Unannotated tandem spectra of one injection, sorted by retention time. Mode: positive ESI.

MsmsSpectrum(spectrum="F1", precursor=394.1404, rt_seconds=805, mz=[81.0732,149.0236,192.0200,268.9494,330.8854,347.8945,347.9076,349.8580,350.2619,367.2030], I=[38,47,45,38,48,100,87,35,49,51])

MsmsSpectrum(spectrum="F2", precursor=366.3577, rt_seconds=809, mz=[81.0724,95.0843,204.0878,256.8907,307.2635,307.2958,308.2685,316.9381,344.9215,350.8214], I=[7,12,7,6,100,12,24,7,8,6])

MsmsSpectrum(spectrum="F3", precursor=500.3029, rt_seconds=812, mz=[167.0380,184.0748,245.0480,246.8606,394.1137,434.7812,457.2216,457.2348,476.2378,497.8365], I=[24,50,23,24,47,23,97,100,25,34])

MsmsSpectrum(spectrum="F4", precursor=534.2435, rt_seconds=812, mz=[118.0892,140.9851,208.0692,272.9028,371.1700,418.4476,444.7440,473.1610,474.0954,475.1577], I=[35,18,18,19,22,18,21,100,25,22])

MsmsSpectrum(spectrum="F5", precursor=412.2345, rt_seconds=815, mz=[86.0948,86.1032,104.1092,124.9980,184.0723,196.8999,314.3023,394.1902,394.2074,405.8060], I=[7,8,32,15,100,6,9,8,9,7])

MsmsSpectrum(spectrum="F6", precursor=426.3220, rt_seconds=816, mz=[98.9834,145.0985,234.1417,295.0151,310.3098,328.3224,328.3604,329.3254,360.8105,426.3246], I=[4,5,4,4,10,100,9,32,5,4])

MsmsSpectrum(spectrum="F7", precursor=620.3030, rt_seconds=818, mz=[104.1071,140.0668,187.0316,262.9411,302.0123,314.0329,407.2800,576.2390,576.2608,584.2538], I=[30,29,35,38,29,30,37,38,100,40])

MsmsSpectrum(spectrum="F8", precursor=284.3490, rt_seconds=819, mz=[115.9644,228.8945,233.9001,238.8840,246.9014,251.9100,256.8925,256.9138,261.8935,279.9048], I=[27,28,77,48,24,90,45,25,46,100])

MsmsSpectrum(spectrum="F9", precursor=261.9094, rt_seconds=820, mz=[84.9594,118.9609,196.9706,209.9000,220.9020,237.8937,238.8797,249.9005,251.9104,255.9071], I=[53,32,58,71,40,100,53,36,67,37])

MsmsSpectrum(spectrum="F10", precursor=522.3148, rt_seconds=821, mz=[184.0730,337.2738,338.2792,520.3414], I=[15,100,26,12])

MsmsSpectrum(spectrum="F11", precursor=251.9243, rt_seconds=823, mz=[91.0576,95.0871,102.9727,115.9629,133.0355,133.9750,162.9755,193.9168,211.8534,229.9026], I=[26,24,23,27,22,100,21,21,22,23])

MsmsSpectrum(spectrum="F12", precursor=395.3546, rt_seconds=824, mz=[124.1181,200.1536,269.1911,324.8382,333.8262,351.8354,351.8521,377.3121,377.3250,378.3258], I=[42,42,53,49,97,75,100,67,58,47])

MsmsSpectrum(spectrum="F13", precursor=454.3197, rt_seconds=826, mz=[98.9850,198.0529,216.0655,282.2792,313.2744,314.2780,393.2400,394.2415,437.2784], I=[7,6,4,10,100,26,6,4,4])

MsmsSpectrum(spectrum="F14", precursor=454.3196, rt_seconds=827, mz=[216.0621,282.2762,282.3026,313.2741,313.3381,314.2781,393.2462,436.2837], I=[5,10,4,100,5,18,8,6])

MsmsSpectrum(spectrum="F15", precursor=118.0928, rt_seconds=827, mz=[70.9443,80.9387,105.0382,108.8597,110.9057,115.8640,115.9613], I=[37,67,100,40,33,27,97])

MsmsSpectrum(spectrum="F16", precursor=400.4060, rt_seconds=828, mz=[133.9765,135.9755,144.1361,282.2791,283.2841,300.2903,301.3008,351.8387,353.8341,400.4044], I=[12,11,16,37,10,100,13,15,14,10])

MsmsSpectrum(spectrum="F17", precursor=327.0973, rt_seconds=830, mz=[152.0621,210.8842,228.8974,230.8894,233.0361,233.9021,261.8937,263.8850,278.8489,279.9167], I=[41,25,25,23,35,23,100,49,20,45])

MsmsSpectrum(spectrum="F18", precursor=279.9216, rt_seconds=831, mz=[95.0852,149.0244,170.0271,173.0512,201.0445,219.0579,220.0610,235.8798,236.8836,255.9069], I=[38,100,32,44,44,67,30,45,45,39])

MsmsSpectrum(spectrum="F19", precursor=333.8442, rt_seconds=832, mz=[167.8849,169.8793,199.8764,222.8940,228.8798,251.9495,286.8826,288.8833,290.8738,309.9027], I=[28,17,19,26,19,17,100,48,17,18])

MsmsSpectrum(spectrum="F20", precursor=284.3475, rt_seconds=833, mz=[116.9690,148.9631,228.8928,229.8915,233.9007,238.8773,251.9105,256.8844,261.8942,279.9072], I=[34,45,48,27,91,35,100,27,87,73])

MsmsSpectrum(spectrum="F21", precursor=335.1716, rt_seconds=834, mz=[169.8817,200.8859,219.8866,222.8926,225.8934,268.8710,270.8671,286.8805,288.8792,290.8780], I=[33,29,30,33,30,28,41,60,100,62])

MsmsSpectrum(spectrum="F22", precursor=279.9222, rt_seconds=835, mz=[121.1009,149.0238,150.0246,171.0409,201.0460,203.9932,207.8904,219.0568,225.8966,236.8853], I=[19,100,17,24,15,20,20,65,28,19])

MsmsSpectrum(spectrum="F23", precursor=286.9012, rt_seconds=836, mz=[116.9699,228.8932,230.8893,251.9132,256.8828,261.8970,262.8932,263.8854,284.3294,285.3306], I=[62,100,54,67,55,56,51,51,59,52])

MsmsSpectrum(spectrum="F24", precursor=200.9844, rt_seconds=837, mz=[117.9529,123.0426,132.9595,133.9755,148.9622,151.9843,152.9716,155.9720,159.9713,177.9703], I=[13,14,13,100,48,34,17,22,21,15])

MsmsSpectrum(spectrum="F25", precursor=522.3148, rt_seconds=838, mz=[88.0394,98.9836,106.0502,155.0108,263.2361,337.2748,338.2789,350.2692,417.2395,504.2722], I=[12,9,10,12,19,100,20,12,16,14])

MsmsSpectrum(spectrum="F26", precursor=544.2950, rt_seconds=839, mz=[109.0994,172.1353,195.0059,207.9999,337.2644,405.3957,439.2151,440.2148,457.2328,507.4682], I=[12,13,28,27,12,12,16,15,100,14])

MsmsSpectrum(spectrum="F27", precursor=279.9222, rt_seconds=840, mz=[149.0245,154.0775,171.0375,173.0527,201.0467,219.0563,219.0736,220.0651,236.8747,267.9121], I=[100,27,27,31,45,91,31,31,27,23])

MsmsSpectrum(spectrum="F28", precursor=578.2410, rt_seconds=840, mz=[167.0400,228.9401,293.9770,294.1636,321.0053,471.1599,472.1631,473.1587,474.1681,475.1634], I=[6,9,6,7,6,6,5,100,18,35])

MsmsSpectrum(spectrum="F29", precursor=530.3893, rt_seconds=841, mz=[104.0500,121.0757,122.0775,130.0498,232.1080,233.1001,250.1185,250.1483,250.1604,251.1157], I=[7,54,4,6,27,8,100,7,6,11])

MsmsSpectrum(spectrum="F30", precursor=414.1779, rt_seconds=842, mz=[109.1004,184.0739,229.1451,309.1080,309.1259,310.3009,328.3183,329.3217,353.8309,396.1454], I=[31,40,100,89,36,33,78,43,42,36])

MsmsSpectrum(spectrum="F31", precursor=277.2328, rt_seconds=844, mz=[136.9518,149.0256,219.0565,230.8831,251.9109,252.9117,253.8956,253.9137,255.9049,269.9177], I=[30,100,37,34,78,37,41,38,33,45])

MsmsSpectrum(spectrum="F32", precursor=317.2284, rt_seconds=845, mz=[115.9622,193.8882,236.8880,239.8844,251.9117,253.9292,256.8905,271.9236,287.9051,292.8981], I=[32,24,29,29,100,38,33,32,27,24])

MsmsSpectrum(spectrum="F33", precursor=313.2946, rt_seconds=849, mz=[151.9906,197.0459,222.8822,247.9693,251.9131,269.9242,277.2164,286.9863,288.8817,289.8940], I=[39,38,49,48,55,100,50,39,84,48])

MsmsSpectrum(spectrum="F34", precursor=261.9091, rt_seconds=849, mz=[163.0021,210.8839,211.8947,228.8950,237.8940,238.0137,238.8811,251.9219,255.9012,256.8898], I=[33,45,64,40,38,41,100,72,75,52])

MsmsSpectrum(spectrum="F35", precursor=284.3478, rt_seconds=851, mz=[133.9751,228.8999,229.8948,233.8991,238.8791,251.9087,253.9055,256.8941,261.8924,279.8989], I=[28,35,30,85,57,84,32,35,100,54])

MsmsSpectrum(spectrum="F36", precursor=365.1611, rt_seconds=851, mz=[184.1164,185.0836,213.0627,265.0248,269.1791,272.9938,275.0337,303.8322,341.9347,348.8296], I=[51,51,54,55,62,52,51,75,100,71])

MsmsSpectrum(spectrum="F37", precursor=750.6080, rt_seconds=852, mz=[99.0801,169.0702,245.9067,330.2547,423.1139,634.6251,641.5313,706.7688,736.5685,750.6187], I=[12,12,13,11,12,12,13,14,19,100])

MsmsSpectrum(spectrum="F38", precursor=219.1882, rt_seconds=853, mz=[129.0713,130.9776,133.9782,135.1147,145.1063,158.9765,163.1123,175.0052,203.1447,204.1573], I=[56,65,51,54,56,58,95,58,100,49])

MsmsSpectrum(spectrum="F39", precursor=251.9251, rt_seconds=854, mz=[94.8982,114.9612,115.9883,116.9641,124.0175,133.9744,146.0934,191.8885,244.8659,250.2055], I=[30,24,39,26,29,100,37,25,33,25])

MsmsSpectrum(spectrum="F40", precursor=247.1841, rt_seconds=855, mz=[74.9367,116.0586,133.9748,135.9689,163.1084,173.1249,181.9761,219.1707,230.8871,240.8723], I=[15,15,21,30,29,16,24,100,28,15])

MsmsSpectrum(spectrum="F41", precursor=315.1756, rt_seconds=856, mz=[116.9740,148.9609,229.8954,251.8703,251.8936,251.9149,252.8973,274.9314,279.2384,313.2414], I=[28,57,41,30,34,100,34,30,37,34])

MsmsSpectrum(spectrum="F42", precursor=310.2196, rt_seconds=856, mz=[133.1018,149.0242,150.0275,161.1348,219.1760,247.1668,247.1872,262.8792,288.8743,288.8882], I=[11,27,29,17,45,100,31,12,16,13])

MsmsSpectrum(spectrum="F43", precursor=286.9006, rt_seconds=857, mz=[228.8962,233.8968,235.8923,251.9101,253.9061,256.8915,258.8897,263.8855,279.9073,281.9000], I=[36,70,38,79,100,50,42,61,59,49])

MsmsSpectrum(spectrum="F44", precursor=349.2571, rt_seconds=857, mz=[116.9740,137.1167,194.1087,194.9094,217.8885,218.8962,221.9622,255.9048,263.9070,286.8965], I=[67,69,75,65,100,73,65,96,75,92])

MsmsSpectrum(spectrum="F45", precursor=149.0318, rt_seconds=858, mz=[93.0359,109.9309,116.9730,119.9681,121.0296,121.0380,123.9605,123.9783,128.9637,132.9895], I=[12,14,18,11,100,63,27,11,13,14])

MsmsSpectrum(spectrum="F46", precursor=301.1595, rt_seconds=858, mz=[113.0602,171.9785,233.9048,236.8936,248.9074,251.9131,253.9092,269.9218,277.9098,279.9027], I=[75,83,90,65,70,71,100,66,73,78])

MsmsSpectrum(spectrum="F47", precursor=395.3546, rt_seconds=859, mz=[169.1028,199.1455,225.1275,241.1647,253.2195,343.0367,345.7947,351.8354,353.8347,393.2987], I=[33,39,27,32,30,29,31,100,28,27])

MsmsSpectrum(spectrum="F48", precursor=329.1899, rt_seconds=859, mz=[105.0320,235.8969,248.8972,262.8958,263.8772,263.8903,263.9082,268.2619,281.9018,282.9061], I=[50,77,44,48,37,100,48,34,54,66])

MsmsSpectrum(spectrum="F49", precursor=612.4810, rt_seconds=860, mz=[157.1021,159.1161,183.9741,301.1344,301.1439,377.3217,378.3219,379.3217,395.3378,399.0974], I=[22,29,14,12,17,100,19,11,64,13])

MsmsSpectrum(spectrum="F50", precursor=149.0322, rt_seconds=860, mz=[93.0341,111.0433,121.0288,121.0373,122.0332], I=[14,5,100,45,15])

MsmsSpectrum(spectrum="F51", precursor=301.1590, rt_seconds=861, mz=[191.2147,208.8987,230.8705,235.9065,251.9116,263.8995,268.8816,268.9167,285.0317,299.1163], I=[33,42,42,31,100,35,32,38,32,45])

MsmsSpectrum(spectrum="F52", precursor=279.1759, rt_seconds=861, mz=[121.0286,121.0387,149.0241,150.0270,167.0340], I=[11,4,100,11,4])

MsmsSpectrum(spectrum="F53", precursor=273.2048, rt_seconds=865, mz=[92.9050,133.9764,148.9608,197.1313,197.1568,225.1218,228.8421,251.9079,255.1774,269.9092], I=[63,41,58,100,49,60,51,99,47,51])

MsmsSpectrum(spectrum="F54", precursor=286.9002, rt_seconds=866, mz=[228.8931,233.9041,235.8960,251.9091,253.9041,256.8899,261.8975,263.8852,279.9075,285.3370], I=[68,66,51,89,42,51,62,42,100,84])

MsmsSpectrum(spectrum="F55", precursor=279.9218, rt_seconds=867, mz=[121.0296,149.0234,150.0267], I=[12,100,8])

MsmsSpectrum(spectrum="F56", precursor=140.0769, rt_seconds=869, mz=[71.9094,95.0608,106.0147,112.0889,116.9729,116.9988,135.9737,136.0951], I=[5,21,21,24,100,25,26,12])

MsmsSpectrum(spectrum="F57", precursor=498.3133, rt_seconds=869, mz=[88.0406,106.0498,133.9731,155.0095,173.0213,313.2729,313.2998,314.2773,326.2697,393.2420], I=[9,8,4,11,5,100,11,18,16,19])

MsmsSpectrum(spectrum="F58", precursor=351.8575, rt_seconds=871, mz=[103.0807,199.8817,204.8946,217.8819,246.8886,253.9060,256.9095,286.8830,286.8954,337.2462], I=[47,42,38,53,39,41,37,100,55,33])

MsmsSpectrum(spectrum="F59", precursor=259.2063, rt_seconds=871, mz=[115.9630,133.9730,209.8973,228.8940,233.8988,235.8985,251.9128,252.9140,253.9068,254.9030], I=[48,35,38,23,100,22,60,24,45,20])

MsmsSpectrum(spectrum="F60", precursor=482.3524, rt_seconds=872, mz=[155.0075,230.1231,310.3286,327.8381,341.3078,341.3829,342.3100,449.2670,464.3236,465.3234], I=[9,8,10,10,100,11,37,9,9,13])
